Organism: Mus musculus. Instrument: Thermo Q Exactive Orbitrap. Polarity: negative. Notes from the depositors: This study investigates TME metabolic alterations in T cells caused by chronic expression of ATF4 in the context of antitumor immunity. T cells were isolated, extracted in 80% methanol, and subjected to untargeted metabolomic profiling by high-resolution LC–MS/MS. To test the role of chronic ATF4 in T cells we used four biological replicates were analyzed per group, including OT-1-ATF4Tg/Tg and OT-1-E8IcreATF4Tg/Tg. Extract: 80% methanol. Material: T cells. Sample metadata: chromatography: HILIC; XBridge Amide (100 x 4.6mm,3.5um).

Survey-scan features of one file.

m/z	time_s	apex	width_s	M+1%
129.060	1214	5.1e4	230	-
103.004	1214	4.8e4	35	-
131.075	1214	4.1e4	192	-
89.034	1216	6.6e4	14	-
89.031	1216	5.8e4	12	-
131.076	1216	5.0e4	303	-
85.066	1216	2.6e4	70	-
173.009	1219	4.2e5	26	6
98.967	1219	2.9e5	129	-
217.003	1219	2.2e5	145	-
129.019	1219	2.0e5	35	7
194.947	1219	1.9e5	14	-
89.048	1219	1.6e5	26	-
187.001	1219	9.7e4	374	-
89.016	1219	9.1e4	7	-
78.959	1219	5.2e4	16	-
60.018	1219	4.1e4	12	-
174.947	1219	4.1e4	12	-
232.902	1219	2.8e4	7	-
118.059	1219	2.8e4	135	-
314.905	1219	2.2e4	12	-
134.895	1221	1.2e5	16	-
178.973	1221	8.3e4	19	-
136.892	1221	4.4e4	14	-
176.936	1221	3.5e4	23	-
238.981	1221	3.0e4	9	-
174.992	1223	5.3e4	16	-
128.030	1223	2.7e4	19	-
128.041	1223	2.3e4	26	-
154.928	1223	2.1e4	25	-
170.902	1223	2.0e4	21	-
89.047	1224	1.4e5	7	-
89.034	1224	7.3e4	28	-
190.018	1224	5.4e4	47	-
131.067	1224	5.1e4	35	-
98.972	1224	3.4e4	12	-
176.949	1224	2.7e4	7	-
158.995	1224	2.3e4	35	-
141.011	1224	2.1e4	68	-
130.051	1226	1.9e5	11	-
